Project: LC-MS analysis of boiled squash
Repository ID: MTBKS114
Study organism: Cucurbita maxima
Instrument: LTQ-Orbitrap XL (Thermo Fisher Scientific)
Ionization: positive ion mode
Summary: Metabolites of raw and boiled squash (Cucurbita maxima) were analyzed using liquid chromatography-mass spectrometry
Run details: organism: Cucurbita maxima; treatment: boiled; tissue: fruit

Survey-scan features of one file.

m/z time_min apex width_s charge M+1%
613.483 54.74 1.2e6 21 1 40
792.562 54.82 6.7e5 25 - -
144.982 54.96 2.2e6 21 - -
146.980 54.96 1.0e6 25 - -
144.982 55.37 1.5e6 6 - -
1121.623 55.40 3.7e6 26 1 62
613.483 55.40 8.6e5 21 1 40
591.260 55.45 2.1e6 10 1 37
282.279 55.50 2.6e6 16 1 19
593.276 55.70 5.2e6 13 1 39
144.982 55.85 2.3e6 9 - -
589.244 55.85 9.8e5 12 1 35
1126.687 55.97 6.5e5 227 1 21
146.980 56.00 1.0e6 44 - -
271.188 56.02 2.6e6 234 1 13
144.982 56.02 2.3e6 6 - -
229.141 56.02 9.1e5 225 1 11
146.980 56.07 9.5e5 9 - -
623.407 56.27 3.7e6 26 1 43
583.415 56.27 1.8e6 21 1 41
144.982 56.30 1.8e6 6 - -
144.982 56.40 1.9e6 23 - -
146.980 56.40 9.0e5 29 - -
963.602 56.75 5.0e6 15 1 57
144.982 56.75 1.8e6 12 - -
617.514 56.75 8.1e5 10 1 49
958.646 56.75 6.6e5 14 1 56
144.982 56.80 1.7e7 5 1 4
814.988 56.80 2.0e6 5 1 33
480.984 56.80 1.6e6 5 - -
818.982 56.80 1.2e6 5 1 33
478.986 56.80 1.1e6 5 - -
812.991 56.80 9.0e5 5 1 28
482.981 56.80 8.3e5 5 - -
111.020 56.83 2.4e6 5 - -
184.986 56.83 2.2e6 5 - -
659.310 56.83 1.6e6 5 2 75
125.986 56.83 1.1e6 5 - -
167.013 56.83 1.0e6 5 - -
855.500 56.83 1.0e6 6 - -
112.018 56.83 8.9e5 6 - -
1283.677 56.83 8.3e5 6 1 66
186.981 56.83 8.0e5 5 - -
490.287 56.83 7.3e5 5 2 47
100.510 56.83 7.2e5 6 - -
651.327 56.83 6.4e5 5 - -
833.518 56.86 8.8e5 8 1 51
613.482 56.86 6.1e5 8 1 37
132.004 56.91 4.5e6 6 - -
145.035 56.91 8.0e5 8 - -
150.014 56.91 6.2e5 8 - -
